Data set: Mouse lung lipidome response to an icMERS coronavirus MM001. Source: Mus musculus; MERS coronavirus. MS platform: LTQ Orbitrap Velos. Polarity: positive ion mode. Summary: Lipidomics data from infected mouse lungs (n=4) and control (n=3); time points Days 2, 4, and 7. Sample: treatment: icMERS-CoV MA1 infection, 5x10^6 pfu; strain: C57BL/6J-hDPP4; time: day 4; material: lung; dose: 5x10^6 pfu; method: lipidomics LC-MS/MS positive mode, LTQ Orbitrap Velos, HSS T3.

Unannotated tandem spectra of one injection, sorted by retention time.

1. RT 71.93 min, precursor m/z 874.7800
m/z 573.658  4.3, 575.667  88.8, 577.672  61.6, 601.672  100.0, 603.675  19.1, 839.914  8.5, 857.332  4.6, 857.940  64.2

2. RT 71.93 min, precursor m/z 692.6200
m/z 369.449  32.3, 370.408  61.3, 371.415  36.4, 577.620  4.7, 673.645  4.0, 674.797  22.1, 675.806  100.0

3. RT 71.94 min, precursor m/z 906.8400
m/z 577.717  5.6, 578.711  20.8, 579.666  17.1, 603.734  14.4, 604.730  47.2, 605.728  80.7, 606.726  97.9, 607.704  100.0, 632.713  15.0, 633.721  19.1, 889.154  4.4, 889.992  34.7

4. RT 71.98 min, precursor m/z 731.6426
m/z 184.134  38.0, 384.450  8.8, 590.836  4.7, 605.773  4.1, 647.852  6.4, 671.639  8.8, 673.348  9.4, 674.070  11.6, 687.890  5.5, 695.810  15.8, 696.766  4.1, 699.796  6.1, 712.950  16.6, 713.943  100.0, 714.889  32.7, 715.639  6.3

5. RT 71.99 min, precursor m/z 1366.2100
m/z 635.697  38.4, 697.951  20.7, 712.654  20.3, 713.268  24.7, 727.898  37.2, 741.994  43.1, 762.563  21.2, 768.175  33.5, 777.036  27.6, 782.948  56.0, 855.218  29.9, 978.055  26.3, 1025.590  47.5, 1030.478  40.5, 1109.308  46.1, 1110.423  28.8, 1177.903  34.0, 1234.381  34.2, 1248.342  38.0, 1306.538  57.4, 1347.576  53.3, 1348.469  100.0

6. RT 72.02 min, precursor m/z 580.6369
m/z 239.267  62.2, 267.333  49.1, 268.313  23.8, 562.792  100.0, 563.789  93.3

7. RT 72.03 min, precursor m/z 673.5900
m/z 301.348  40.0, 357.383  37.4, 367.415  38.9, 369.414  53.7, 371.386  49.5, 385.396  82.3, 397.357  59.6, 411.405  68.4, 425.394  39.4, 439.443  48.6, 451.471  61.2, 453.496  38.0, 465.479  100.0, 479.515  59.0, 493.505  41.2, 505.530  52.0, 507.551  38.9, 519.530  36.3, 545.650  48.0, 547.531  40.0, 561.571  58.7, 655.692  65.9

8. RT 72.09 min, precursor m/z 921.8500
m/z 311.340  6.0, 313.377  4.8, 575.652  44.8, 576.647  59.1, 598.721  5.9, 599.701  20.6, 600.675  58.3, 601.703  5.7, 602.819  11.3, 605.771  5.6, 606.694  6.4, 621.719  4.3, 622.667  6.5, 623.742  5.8, 624.722  23.9, 647.689  6.8, 648.725  10.0, 865.958  40.3, 886.842  10.2, 904.077  17.8, 904.922  100.0

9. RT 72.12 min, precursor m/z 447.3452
m/z 99.113  15.6, 141.099  62.4, 149.035  5.5, 289.162  100.0, 307.242  26.3

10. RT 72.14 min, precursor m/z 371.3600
m/z 134.917  32.3, 136.051  50.2, 147.136  37.3, 148.122  31.7, 149.139  42.7, 162.134  48.7, 176.117  32.0, 204.186  34.8, 205.262  31.1, 217.258  38.5, 231.189  32.0, 234.232  48.8, 235.257  58.5, 244.208  85.2, 245.203  63.7, 258.269  34.8, 259.240  100.0, 260.235  40.1, 261.308  58.1, 275.329  49.5, 288.332  33.8, 289.258  64.9

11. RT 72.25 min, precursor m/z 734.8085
m/z 184.111  20.1, 717.794  100.0

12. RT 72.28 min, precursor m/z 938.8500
m/z 589.642  23.4, 592.658  8.7, 593.684  10.4, 639.694  14.3, 653.668  6.9, 921.921  100.0

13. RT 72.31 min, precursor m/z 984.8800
m/z 600.639  7.7, 601.621  7.0, 602.666  6.0, 606.692  5.1, 682.744  7.4, 683.762  12.4, 684.750  18.7, 685.759  18.3, 686.734  16.0, 687.745  12.7, 950.047  6.8, 967.034  77.6, 967.997  100.0

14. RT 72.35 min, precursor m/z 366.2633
m/z 101.068  6.0, 128.052  9.0, 179.116  7.3, 185.213  5.5, 203.248  6.2, 207.223  9.1, 254.296  7.2, 255.218  7.5, 265.220  8.4, 280.265  6.9, 288.270  8.2, 302.350  5.2, 304.322  6.7, 306.309  21.4, 307.264  10.7, 309.110  24.7, 321.160  9.0, 331.397  14.0, 340.200  6.7, 348.282  100.0, 349.324  72.6, 349.931  4.8

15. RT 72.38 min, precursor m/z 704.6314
m/z 97.101  6.4, 131.885  4.3, 184.073  100.0, 185.076  9.1, 229.883  4.1, 244.833  4.7, 276.794  5.4, 308.342  5.2, 466.459  4.8, 466.704  4.9, 522.481  4.7, 535.604  4.3, 570.367  5.2, 666.483  5.7, 668.530  4.8, 668.619  4.9

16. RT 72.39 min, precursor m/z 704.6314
m/z 184.083  6.9, 383.459  100.0, 685.972  4.1, 686.903  17.3, 687.773  27.1

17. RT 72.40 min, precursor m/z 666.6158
m/z 102.848  31.6, 140.118  33.6, 154.068  39.4, 162.212  34.1, 162.991  35.4, 231.188  35.5, 243.738  35.1, 311.293  100.0, 314.268  35.3, 443.377  32.7, 515.705  38.8, 564.611  44.7, 604.527  37.5

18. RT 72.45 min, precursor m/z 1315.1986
m/z 432.532  34.1, 574.802  32.4, 679.761  23.2, 680.820  72.4, 681.749  50.6, 708.681  100.0, 738.822  42.5, 765.877  17.3, 923.080  17.3, 973.227  23.7, 1002.996  21.8, 1039.007  16.9, 1043.210  31.1, 1044.163  32.1, 1175.171  29.9, 1239.436  18.5, 1255.398  18.2, 1279.923  18.2, 1286.832  16.9, 1297.574  20.5, 1299.127  32.7, 1300.738  16.4

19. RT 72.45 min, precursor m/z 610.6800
m/z 296.332  7.2, 297.335  8.4, 298.339  1.8, 300.326  0.8, 301.330  0.9, 352.394  5.0, 353.397  8.7, 354.401  2.6, 356.389  0.6, 357.393  1.2, 591.663  12.9, 592.667  6.2, 610.678  100.0

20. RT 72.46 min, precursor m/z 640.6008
m/z 127.851  50.4, 238.883  49.7, 238.903  54.0, 258.283  55.5, 440.383  54.0, 451.947  56.1, 581.897  56.7, 610.667  100.0, 624.564  49.9

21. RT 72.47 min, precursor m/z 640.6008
m/z 283.313  19.8, 311.365  24.7, 331.391  10.6, 339.809  14.6, 358.356  15.9, 369.343  100.0, 510.500  9.5, 536.541  8.5, 563.664  9.9, 564.559  9.3, 568.912  12.5, 581.466  25.9, 582.689  25.6, 604.595  13.7, 605.678  8.9, 622.794  83.9, 623.729  81.1, 624.677  9.4

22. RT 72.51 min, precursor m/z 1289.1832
m/z 547.319  23.4, 666.857  30.1, 667.865  27.8, 681.804  26.6, 687.369  32.4, 695.844  14.3, 706.756  16.7, 707.745  29.7, 816.096  18.5, 850.211  16.7, 862.212  15.6, 912.386  15.5, 951.112  17.1, 990.786  19.3, 1089.826  26.3, 1151.328  14.2, 1162.466  14.9, 1186.313  19.3, 1190.392  18.3, 1212.382  31.6, 1254.644  21.1, 1272.545  100.0

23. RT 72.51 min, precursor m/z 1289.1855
m/z 552.972  26.9, 634.795  14.6, 652.699  20.7, 656.657  24.6, 678.789  30.1, 681.147  22.4, 681.800  16.4, 686.788  15.7, 700.801  63.9, 706.967  65.5, 868.266  19.0, 871.144  14.0, 907.566  14.1, 910.097  16.1, 984.128  18.6, 1051.138  35.3, 1059.153  42.8, 1170.512  20.2, 1178.498  26.6, 1229.533  19.1, 1254.503  33.0, 1271.570  100.0

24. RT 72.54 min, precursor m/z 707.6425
m/z 187.209  7.0, 287.350  10.4, 333.313  7.9, 338.395  7.5, 368.035  7.9, 369.347  7.5, 372.426  6.4, 384.443  9.2, 396.345  9.5, 421.308  7.9, 427.653  11.0, 509.496  9.5, 538.774  6.7, 576.474  8.5, 647.710  18.8, 649.529  14.5, 651.737  7.4, 661.577  21.0, 672.898  23.3, 684.895  7.5, 689.722  76.4, 690.697  100.0

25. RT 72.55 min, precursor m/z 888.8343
m/z 563.875  6.5, 565.929  4.2, 567.809  4.0, 575.748  4.1, 587.784  5.4, 589.672  94.3, 590.346  4.6, 591.742  17.5, 601.720  10.8, 603.635  24.3, 604.847  9.3, 606.750  5.8, 615.692  24.0, 871.284  27.6, 872.002  100.0, 872.725  5.3

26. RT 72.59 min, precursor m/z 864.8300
m/z 522.829  4.2, 538.672  9.6, 551.734  7.7, 563.664  24.1, 564.646  28.2, 565.699  75.9, 577.624  65.0, 578.845  5.2, 579.731  9.2, 589.503  4.1, 590.647  18.2, 591.662  100.0, 592.713  6.7, 593.751  6.4, 605.787  10.4, 805.125  4.2, 846.240  4.4, 847.145  23.3, 847.941  59.3

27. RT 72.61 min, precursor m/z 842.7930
m/z 184.206  19.0, 521.477  16.3, 523.659  6.2, 560.784  11.3, 564.710  5.8, 575.686  32.1, 586.651  6.5, 657.801  6.4, 660.829  6.1, 716.985  6.2, 767.021  9.1, 782.997  8.9, 783.816  6.3, 785.028  6.7, 787.072  10.2, 796.930  7.1, 806.749  6.8, 807.917  14.8, 810.896  6.2, 815.174  6.9, 825.019  100.0, 825.930  57.0

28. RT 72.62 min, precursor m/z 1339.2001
m/z 683.403  16.6, 698.878  16.2, 700.762  14.1, 709.023  14.3, 726.786  14.9, 728.837  19.5, 736.850  23.4, 737.910  61.8, 738.950  13.0, 740.049  14.0, 763.055  13.2, 764.989  26.7, 765.834  30.3, 788.695  15.8, 1054.043  12.9, 1104.425  14.6, 1156.581  18.4, 1168.310  15.6, 1224.807  14.3, 1238.479  21.0, 1307.740  16.1, 1322.254  100.0

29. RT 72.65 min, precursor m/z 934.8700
m/z 577.676  11.0, 578.673  30.2, 579.644  26.4, 603.724  5.4, 604.679  16.6, 605.728  42.2, 606.717  80.2, 607.691  74.9, 631.708  20.9, 632.730  79.7, 633.737  99.4, 634.750  99.7, 635.732  100.0, 659.742  6.3, 660.744  29.1, 661.755  35.8, 917.044  12.8, 917.994  67.8

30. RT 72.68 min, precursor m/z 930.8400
m/z 575.614  4.7, 577.692  4.1, 601.629  17.0, 603.664  58.9, 605.672  13.6, 607.676  10.2, 629.695  52.3, 630.823  6.7, 631.685  100.0, 633.685  26.2, 657.741  14.9, 895.998  8.8, 913.273  7.5, 913.966  73.3

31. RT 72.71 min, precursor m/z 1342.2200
m/z 380.656  18.0, 407.316  13.6, 683.291  15.1, 714.811  18.8, 716.146  16.6, 734.908  17.0, 735.766  31.6, 737.050  30.5, 737.727  18.0, 740.007  20.9, 741.709  10.8, 753.111  11.1, 765.986  27.7, 1192.647  13.9, 1214.570  13.4, 1256.566  11.0, 1282.156  13.3, 1284.820  11.1, 1307.265  16.7, 1322.505  11.6, 1324.545  100.0, 1325.611  17.2

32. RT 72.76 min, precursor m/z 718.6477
m/z 369.451  100.0, 397.462  19.6, 701.048  6.6, 701.808  14.9

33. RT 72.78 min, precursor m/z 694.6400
m/z 95.085  36.3, 129.033  31.0, 180.878  32.9, 184.849  38.5, 208.088  30.4, 245.243  33.6, 327.231  100.0, 356.388  56.9, 360.990  29.6, 403.688  32.8, 460.318  33.8, 471.247  31.2, 676.685  39.4

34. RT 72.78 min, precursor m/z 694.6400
m/z 327.268  17.5, 369.406  45.8, 370.402  100.0, 371.391  65.4, 638.846  4.2, 662.752  5.0, 676.120  5.2, 676.823  18.6, 677.777  56.5

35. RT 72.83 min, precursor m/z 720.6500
m/z 115.110  4.5, 132.020  4.4, 174.208  4.0, 175.055  5.2, 184.073  100.0, 356.385  7.4, 592.879  4.4, 604.844  4.1, 622.068  4.7

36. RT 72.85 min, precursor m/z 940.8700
m/z 563.699  14.1, 591.733  12.7, 595.773  4.0, 641.703  9.8, 655.731  5.2, 923.305  14.2, 924.035  100.0, 924.645  4.6

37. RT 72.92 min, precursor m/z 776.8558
m/z 392.365  4.7, 758.378  5.7, 759.813  100.0

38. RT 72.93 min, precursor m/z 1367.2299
m/z 636.745  15.0, 735.736  12.5, 741.978  12.3, 763.816  28.2, 765.001  33.7, 765.893  35.7, 779.803  11.9, 784.968  18.9, 786.014  27.3, 792.073  13.4, 793.873  13.9, 953.901  14.2, 1001.086  12.5, 1052.217  12.2, 1057.235  14.5, 1280.484  14.8, 1296.659  12.1, 1307.775  28.1, 1310.461  26.9, 1349.837  21.2, 1350.487  100.0, 1351.434  12.6

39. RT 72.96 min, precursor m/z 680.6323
m/z 113.887  66.0, 145.922  67.4, 150.018  61.5, 151.194  67.9, 341.793  65.0, 356.389  100.0, 395.030  65.5, 415.779  74.2, 416.797  82.1, 512.254  68.1

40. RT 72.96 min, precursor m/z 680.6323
m/z 383.432  100.0, 662.637  12.5, 663.645  9.7

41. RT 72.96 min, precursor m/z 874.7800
m/z 573.673  4.2, 575.640  96.9, 577.655  71.4, 600.856  4.3, 601.656  100.0, 603.654  20.2, 839.961  12.5, 857.910  76.6

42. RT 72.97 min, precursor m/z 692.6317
m/z 369.437  100.0, 660.966  5.1, 674.831  32.2, 675.853  59.7

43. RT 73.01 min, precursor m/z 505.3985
m/z 90.028  36.5, 96.900  39.6, 109.101  100.0, 248.008  39.5, 317.240  49.6, 386.875  54.6, 479.211  54.4

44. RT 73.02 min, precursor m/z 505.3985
m/z 243.246  4.2, 253.258  4.8, 283.309  6.3, 337.383  5.9, 379.334  4.6, 393.415  4.5, 427.353  5.2, 429.423  15.5, 445.495  8.3, 447.385  7.4, 463.534  6.4, 469.464  14.6, 487.561  100.0, 488.560  29.5

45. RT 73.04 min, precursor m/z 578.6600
m/z 239.216  81.3, 265.305  82.8, 560.664  100.0

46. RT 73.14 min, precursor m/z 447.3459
m/z 99.138  18.9, 141.101  77.4, 289.261  100.0, 307.287  28.7

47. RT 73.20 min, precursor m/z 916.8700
m/z 563.610  9.1, 589.669  5.7, 591.540  6.1, 595.690  4.1, 601.606  6.8, 603.720  12.5, 615.575  10.1, 617.703  44.4, 619.696  23.8, 629.725  4.3, 643.697  20.8, 881.918  7.0, 899.117  32.8, 900.009  100.0

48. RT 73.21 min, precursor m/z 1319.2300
m/z 680.955  20.3, 684.879  10.7, 707.582  10.9, 708.752  42.0, 711.892  14.9, 734.745  12.9, 735.932  8.4, 736.771  100.0, 737.614  8.2, 854.084  11.8, 1079.414  12.3, 1163.238  8.4, 1244.547  7.7, 1247.166  11.6, 1259.174  17.7, 1264.348  13.7, 1272.540  12.7, 1277.568  10.1, 1283.121  8.7, 1300.525  15.2, 1301.449  99.6, 1302.196  19.5

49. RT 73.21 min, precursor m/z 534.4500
m/z 296.331  100.0

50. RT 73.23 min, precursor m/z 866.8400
m/z 501.605  21.3, 547.424  10.2, 551.680  10.4, 565.687  58.0, 566.642  13.6, 567.722  16.1, 578.745  9.9, 579.613  32.9, 584.743  16.3, 592.676  12.6, 593.709  68.5, 599.720  16.7, 607.710  27.9, 610.660  35.2, 612.697  11.3, 806.940  8.9, 830.979  10.8, 832.049  8.7, 835.272  11.5, 839.109  9.5, 849.009  100.0, 849.982  84.8

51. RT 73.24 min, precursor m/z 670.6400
m/z 303.329  15.5, 370.439  25.8, 371.414  24.1, 397.345  6.0, 483.489  5.4, 517.309  5.4, 523.684  6.4, 524.793  5.0, 525.740  8.0, 539.875  11.8, 551.622  5.0, 552.726  20.7, 553.744  100.0, 583.466  6.0, 594.600  8.7, 610.624  11.4, 611.555  8.1, 612.554  14.8, 634.895  12.7, 635.730  7.0, 652.704  82.9, 653.697  96.0

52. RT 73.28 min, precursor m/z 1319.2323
m/z 694.945  5.1, 709.390  12.3, 736.846  15.8, 738.108  6.3, 785.776  7.2, 848.958  7.6, 953.111  19.1, 1019.923  7.9, 1041.126  5.8, 1081.331  5.0, 1105.409  8.3, 1244.025  6.1, 1257.509  5.0, 1262.015  9.5, 1271.707  5.0, 1275.608  14.7, 1291.571  7.4, 1303.565  100.0, 1304.167  10.3

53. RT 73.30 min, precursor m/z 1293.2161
m/z 571.687  8.4, 667.138  9.3, 667.788  20.0, 711.694  13.1, 735.802  15.6, 748.010  9.0, 909.188  18.3, 1022.294  12.6, 1028.239  10.7, 1041.986  14.3, 1077.269  8.4, 1082.804  13.5, 1103.312  8.6, 1145.155  14.4, 1153.771  11.0, 1182.350  10.8, 1206.441  11.0, 1216.419  8.7, 1232.302  21.9, 1234.576  12.8, 1235.681  14.8, 1276.525  100.0

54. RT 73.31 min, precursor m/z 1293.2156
m/z 613.683  15.0, 652.674  10.3, 666.915  14.7, 681.799  17.3, 682.701  21.2, 694.970  13.1, 709.879  11.9, 710.814  25.4, 734.901  13.3, 944.048  19.1, 967.950  15.8, 1034.376  11.2, 1052.394  15.5, 1148.393  12.6, 1151.550  11.6, 1229.314  10.3, 1233.360  49.1, 1238.220  11.1, 1263.717  10.6, 1274.859  68.5, 1275.630  100.0, 1276.868  25.2

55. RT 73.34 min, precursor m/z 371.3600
m/z 135.141  37.7, 136.119  54.4, 147.104  40.5, 148.125  46.5, 149.127  40.3, 150.148  36.9, 161.147  37.5, 162.171  77.7, 163.184  38.1, 190.216  50.5, 205.260  44.2, 216.247  38.6, 217.205  31.1, 244.284  92.8, 245.281  100.0, 258.293  59.7, 259.278  94.8, 260.297  49.1, 261.300  52.1, 274.329  34.3, 275.346  45.2, 287.307  31.5

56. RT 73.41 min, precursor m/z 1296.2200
m/z 366.337  12.6, 669.832  22.9, 684.252  12.9, 709.755  16.2, 736.866  12.4, 902.928  12.4, 1009.307  14.9, 1060.314  17.3, 1135.808  19.4, 1154.065  12.2, 1164.075  12.1, 1166.796  15.3, 1209.621  16.0, 1222.249  13.5, 1236.385  26.1, 1238.563  13.9, 1254.411  30.6, 1260.461  45.6, 1267.640  16.6, 1278.450  100.0, 1279.601  62.8, 1280.330  17.9

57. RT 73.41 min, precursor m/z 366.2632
m/z 121.133  4.8, 125.143  7.3, 152.153  5.4, 204.021  7.2, 279.289  7.9, 291.318  6.1, 305.374  4.7, 306.357  20.8, 309.299  14.5, 311.334  5.1, 318.360  4.8, 320.323  6.0, 321.343  6.9, 324.260  8.9, 330.278  8.8, 348.312  100.0, 349.379  57.6

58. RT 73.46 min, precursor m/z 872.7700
m/z 551.634  20.5, 573.590  22.6, 575.629  47.1, 577.614  9.9, 599.625  37.1, 601.603  19.6, 837.816  8.2, 855.214  6.9, 855.898  100.0

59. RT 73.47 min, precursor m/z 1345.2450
m/z 604.736  9.3, 651.648  8.5, 694.785  16.6, 710.531  9.8, 734.698  100.0, 736.878  41.1, 738.632  10.0, 744.791  9.5, 762.953  37.5, 766.910  11.1, 783.733  7.3, 784.688  8.3, 1257.399  8.1, 1281.335  13.1, 1285.437  10.2, 1294.054  8.1, 1301.444  22.2, 1309.310  13.0, 1310.492  11.3, 1326.686  21.2, 1327.634  93.0, 1328.622  16.7

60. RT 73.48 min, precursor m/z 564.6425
m/z 564.833  100.0
